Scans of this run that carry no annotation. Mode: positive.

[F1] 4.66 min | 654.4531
- TOP: 325.216,487.319,654.445
- HIGH: 269.151,431.255
- MID: 175.121,319.133,325.263,337.216,375.196,487.353
- LOW: 175.107,213.089,637.284

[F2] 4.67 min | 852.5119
- TOP: 852.520
- HIGH: 695.512
- MID: 667.530,693.485,711.483,834.522
- LOW: 341.316,385.275,505.471,515.468,569.458,665.519,834.495,834.554

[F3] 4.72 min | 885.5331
- TOP: 700.527,885.535
- HIGH: 698.515,699.521
- LOW: 696.505,697.515

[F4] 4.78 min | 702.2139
- TOP: 371.095,702.217
- HIGH: 223.065,341.020,355.071,429.083,445.125
- MID: 184.072,207.029,266.998,281.050,429.108,667.149,667.191

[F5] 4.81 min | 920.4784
- TOP: 505.200,920.473
- HIGH: 833.443
- MID: 503.187
- LOW: 369.215,504.186

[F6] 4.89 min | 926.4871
- TOP: 926.488
- HIGH: 839.458
- MID: 649.514
- LOW: 184.075,509.177,509.205,511.218,596.235,598.230,663.404,703.429,905.511,909.549,923.542

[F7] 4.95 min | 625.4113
- TOP: 625.409
- MID: 105.069,504.470
- LOW: 79.056,88.113,100.107

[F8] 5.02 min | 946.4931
- TOP: 946.493
- HIGH: 531.218
- MID: 859.459
- LOW: 223.972,503.183,723.534,761.495,901.340,943.466

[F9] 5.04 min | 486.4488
- TOP: 88.113,426.331
- MID: 59.062,100.114,119.085,199.063,444.369

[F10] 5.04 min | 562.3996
- TOP: 562.402
- HIGH: 88.114,100.114
- MID: 59.064,489.404,560.705
- LOW: 83.087,123.113,422.360,482.408

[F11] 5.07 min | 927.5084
- TOP: 650.516
- HIGH: 910.555
- MID: 649.517
- LOW: 339.284,531.214,651.534,723.524,723.553,840.465,859.469,909.547

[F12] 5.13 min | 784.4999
- TOP: 599.501,784.502
- HIGH: 643.465
- MID: 313.273,726.504
- LOW: 184.073,203.177,374.272,385.272,597.601

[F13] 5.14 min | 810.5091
- TOP: 695.502,810.517
- HIGH: 625.515
- MID: 184.073,623.503,624.504,669.478,752.525,793.483
- LOW: 311.238,385.272,669.544,751.535,792.561

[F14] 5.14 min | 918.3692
- TOP: 901.345
- MID: 783.265,918.372
- LOW: 393.153,503.191,571.198,665.193,823.287,831.424,859.478

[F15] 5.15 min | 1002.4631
- TOP: 1002.461
- MID: 942.440
- LOW: 101.106,102.131,102.142,517.480,940.424,944.576,944.617

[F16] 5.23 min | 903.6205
- TOP: 626.522
- MID: 625.517,886.551
- LOW: 339.289,340.294,886.375

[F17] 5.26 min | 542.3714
- TOP: 507.333,542.369
- HIGH: 196.976,225.007,253.031,357.233,525.355
- MID: 206.994,235.024,237.038,323.260,413.274,495.293,525.334

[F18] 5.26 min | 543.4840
- TOP: 543.488
- HIGH: 508.342
- MID: 225.007,226.011,470.398,526.340
- LOW: 123.119,209.006,236.027,254.037,362.314,404.353,466.260,525.357

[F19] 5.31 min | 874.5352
- TOP: 874.534
- MID: 691.465,815.453
- LOW: 669.485,689.639,811.693,871.784

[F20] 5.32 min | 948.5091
- TOP: 533.232,948.500
- HIGH: 861.469
- LOW: 503.184,532.225,725.540,763.500,890.619

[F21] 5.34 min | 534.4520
- TOP: 88.113
- HIGH: 461.402
- MID: 397.042,427.087,439.132,517.398
- LOW: 100.114,102.134,123.117,397.069,409.079

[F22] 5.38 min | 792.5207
- TOP: 792.524
- HIGH: 385.274
- MID: 310.274,603.526,651.530,734.570
- LOW: 184.073,339.290,408.254,601.519,602.522,607.512,774.498,775.545

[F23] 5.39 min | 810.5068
- TOP: 669.488,810.510
- HIGH: 625.519
- MID: 385.274
- LOW: 339.290

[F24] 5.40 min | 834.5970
- TOP: 649.519
- HIGH: 693.484,834.597
- LOW: 184.073,341.306,774.435,791.457

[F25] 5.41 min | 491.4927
- TOP: 491.493
- HIGH: 100.113
- MID: 101.115,418.402
- LOW: 58.068,83.088,101.072,123.115,149.023,165.092,335.332,352.359,392.282,474.468

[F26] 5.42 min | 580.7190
- TOP: 580.715
- HIGH: 88.111
- MID: 563.465
- LOW: 59.065,89.118,89.123,100.110,264.278

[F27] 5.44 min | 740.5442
- TOP: 740.534
- MID: 88.113,350.339,551.503
- LOW: 184.075,293.204,350.354,599.468,599.492,599.518,625.529,681.438,681.503,723.501

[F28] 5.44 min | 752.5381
- TOP: 623.503
- MID: 735.495
- LOW: 169.024,184.073,311.238,313.278,367.285,407.262,413.324,563.500,569.456,621.523,693.445

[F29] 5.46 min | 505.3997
- TOP: 59.062
- MID: 115.085,123.114,349.156,399.369,432.368,432.388,432.408,503.827

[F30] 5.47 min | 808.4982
- TOP: 808.492
- MID: 623.503,667.468,710.588,765.447,790.539
- LOW: 184.071,264.267,548.540,645.488,649.522,723.539,726.500,728.591

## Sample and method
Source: Mus musculus
Run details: health: control; material: retina; enos background: +/+; genotype: db/m
Title: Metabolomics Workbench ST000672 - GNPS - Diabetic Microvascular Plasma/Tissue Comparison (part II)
